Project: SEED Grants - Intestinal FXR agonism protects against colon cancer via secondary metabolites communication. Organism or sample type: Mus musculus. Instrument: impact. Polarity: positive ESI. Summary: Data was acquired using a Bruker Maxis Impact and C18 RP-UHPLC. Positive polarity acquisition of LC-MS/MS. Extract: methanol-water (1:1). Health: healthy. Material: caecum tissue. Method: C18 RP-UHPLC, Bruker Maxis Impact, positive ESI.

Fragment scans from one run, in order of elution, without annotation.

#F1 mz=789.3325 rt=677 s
[117.0925, 547]
[175.1330, 791]
[233.1749, 999]
[389.2499, 381]
[447.2923, 583]
[505.3317, 402]
[563.3771, 365]
[612.4114, 335]
[679.4660, 345]
[737.5043, 373]

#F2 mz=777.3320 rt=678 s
[117.0925, 880]
[175.1331, 999]
[233.1748, 870]
[447.2945, 790]
[505.3382, 786]
[525.3512, 704]
[563.3773, 761]
[621.4186, 691]
[679.4624, 716]
[737.5042, 825]

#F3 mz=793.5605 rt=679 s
[157.1219, 570]
[175.1355, 684]
[233.1768, 999]
[447.2888, 658]
[505.3383, 565]
[554.3781, 576]
[563.3768, 634]
[621.4172, 551]
[670.4519, 609]
[737.5064, 729]

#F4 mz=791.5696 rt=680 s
[117.0913, 506]
[175.1347, 924]
[186.1250, 470]
[233.1748, 999]
[447.2973, 514]
[505.3321, 651]
[525.3492, 531]
[563.3794, 569]
[621.4152, 555]
[679.4614, 455]

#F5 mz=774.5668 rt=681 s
[117.0913, 574]
[175.1338, 999]
[186.1233, 235]
[233.1749, 658]
[389.2512, 249]
[447.2897, 319]
[505.3341, 265]
[563.3792, 397]
[621.4224, 312]
[679.4573, 370]

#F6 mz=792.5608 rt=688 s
[117.0908, 821]
[157.1227, 522]
[175.1315, 623]
[233.1743, 999]
[291.2171, 497]
[389.2516, 514]
[563.3766, 629]
[621.4185, 501]
[679.4619, 522]
[737.5036, 612]

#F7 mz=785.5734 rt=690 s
[175.1322, 126]
[233.1756, 165]
[679.4540, 112]
[782.0303, 238]
[782.2867, 739]
[782.5371, 999]
[782.7878, 679]
[783.0396, 352]
[783.2921, 417]
[783.5407, 103]

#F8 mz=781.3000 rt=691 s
[175.1337, 894]
[438.2864, 969]
[447.2945, 929]
[467.3081, 999]
[496.3297, 909]
[505.3361, 923]
[525.3498, 967]
[554.3722, 894]
[583.3932, 902]
[612.4127, 931]

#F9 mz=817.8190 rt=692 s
[117.0920, 486]
[157.1273, 235]
[175.1335, 999]
[233.1741, 441]
[409.2705, 280]
[438.2902, 471]
[505.3344, 220]
[540.3838, 237]
[670.4579, 239]
[737.5093, 239]

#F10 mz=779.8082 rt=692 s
[117.0916, 728]
[175.1329, 999]
[233.1749, 837]
[447.2922, 752]
[496.3298, 684]
[505.3356, 723]
[525.3508, 869]
[554.3718, 803]
[563.3757, 679]
[679.4589, 686]

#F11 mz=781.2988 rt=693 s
[117.0918, 781]
[175.1338, 757]
[496.3291, 838]
[505.3347, 999]
[525.3496, 790]
[554.3721, 759]
[563.3782, 862]
[621.4216, 887]
[679.4590, 776]
[737.5022, 766]

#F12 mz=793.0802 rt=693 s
[117.0916, 585]
[233.1743, 999]
[389.2503, 481]
[409.2670, 580]
[447.2943, 714]
[505.3349, 485]
[525.3494, 479]
[563.3734, 731]
[621.4142, 522]
[670.4489, 491]

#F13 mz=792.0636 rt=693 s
[117.0931, 999]
[175.1327, 759]
[233.1744, 917]
[389.2479, 482]
[447.2943, 419]
[467.3079, 396]
[505.3335, 496]
[621.4172, 551]
[679.4619, 490]
[737.5005, 519]

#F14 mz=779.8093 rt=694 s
[175.1333, 999]
[233.1741, 968]
[447.2920, 805]
[467.3089, 692]
[496.3301, 926]
[505.3351, 775]
[554.3708, 667]
[621.4178, 783]
[679.4613, 725]
[737.5027, 699]

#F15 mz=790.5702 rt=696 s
[117.0909, 604]
[175.1337, 978]
[186.1240, 366]
[233.1734, 999]
[389.2523, 512]
[447.2964, 420]
[505.3351, 396]
[612.4158, 414]
[679.4681, 375]
[737.4973, 503]

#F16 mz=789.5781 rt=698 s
[115.0761, 318]
[117.0920, 999]
[175.1341, 818]
[233.1778, 744]
[291.2159, 301]
[447.2941, 594]
[563.3751, 330]
[641.9422, 329]
[679.4593, 471]
[737.4951, 338]

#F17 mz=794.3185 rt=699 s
[175.1343, 999]
[186.1241, 828]
[233.1735, 776]
[438.2876, 568]
[447.2914, 609]
[505.3376, 775]
[525.8513, 503]
[554.3774, 637]
[563.3718, 542]
[679.4592, 584]

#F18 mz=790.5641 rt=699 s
[117.0904, 592]
[157.1214, 363]
[175.1326, 999]
[233.1746, 875]
[447.2945, 498]
[467.3054, 423]
[505.3342, 577]
[563.3760, 565]
[679.4615, 446]
[737.5027, 418]

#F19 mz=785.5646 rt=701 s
[175.1341, 137]
[233.1761, 136]
[447.2967, 91]
[782.0367, 270]
[782.2885, 678]
[782.5373, 999]
[782.7888, 415]
[783.0401, 327]
[783.2864, 166]
[783.5466, 94]

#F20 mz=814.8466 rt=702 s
[115.0746, 296]
[117.0918, 714]
[175.1324, 999]
[233.1750, 752]
[313.1961, 256]
[419.2604, 293]
[496.3302, 291]
[505.3369, 274]
[563.3696, 289]
[593.3854, 319]

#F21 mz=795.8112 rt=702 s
[117.0907, 893]
[175.1346, 999]
[233.1783, 669]
[496.3316, 771]
[505.3373, 802]
[525.3544, 677]
[554.3746, 827]
[583.3899, 699]
[621.4169, 994]
[679.4604, 786]

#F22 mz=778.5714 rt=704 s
[117.0927, 706]
[175.1331, 999]
[233.1751, 792]
[389.2506, 666]
[447.2933, 830]
[496.3302, 665]
[505.3357, 890]
[621.4180, 690]
[679.4594, 739]
[737.4997, 832]

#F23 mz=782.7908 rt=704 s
[409.2676, 895]
[447.2943, 963]
[467.3075, 831]
[496.3293, 931]
[505.3342, 797]
[583.3932, 951]
[641.4312, 949]
[679.4590, 816]
[737.5024, 999]
[782.7897, 991]

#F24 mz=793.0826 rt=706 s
[117.0925, 656]
[175.1339, 980]
[186.1257, 499]
[233.1754, 999]
[447.2947, 629]
[505.3340, 806]
[563.3789, 501]
[621.4191, 603]
[679.4627, 739]
[737.5028, 555]

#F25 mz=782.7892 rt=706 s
[409.2658, 849]
[447.2941, 942]
[467.3102, 850]
[496.3305, 997]
[525.3498, 814]
[554.3706, 893]
[583.3892, 999]
[612.4139, 728]
[679.4580, 914]
[782.7925, 851]

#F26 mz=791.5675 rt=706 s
[117.0921, 999]
[175.1325, 859]
[233.1746, 985]
[389.2553, 387]
[447.2920, 740]
[505.3369, 771]
[563.3787, 636]
[621.4228, 630]
[679.4680, 638]
[737.5029, 481]

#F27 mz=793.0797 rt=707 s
[117.0912, 704]
[175.1334, 999]
[233.1759, 939]
[447.2928, 584]
[467.3059, 579]
[505.3345, 487]
[563.3741, 622]
[621.4201, 497]
[679.4605, 655]
[737.5032, 588]

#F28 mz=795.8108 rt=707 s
[175.1331, 999]
[233.1753, 962]
[447.2892, 602]
[505.3369, 736]
[525.3483, 603]
[554.3699, 693]
[583.3897, 548]
[612.4135, 569]
[621.4200, 740]
[737.5026, 560]

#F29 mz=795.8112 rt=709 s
[117.0916, 999]
[175.1319, 894]
[233.1759, 772]
[447.2952, 613]
[496.3289, 566]
[505.3341, 555]
[554.3721, 596]
[563.3762, 651]
[621.4174, 684]
[679.4611, 659]

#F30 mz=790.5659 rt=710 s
[117.0926, 502]
[175.1324, 932]
[233.1754, 999]
[291.2167, 329]
[389.2519, 352]
[447.2910, 319]
[505.3327, 538]
[621.4185, 403]
[679.4647, 360]
[737.5061, 514]
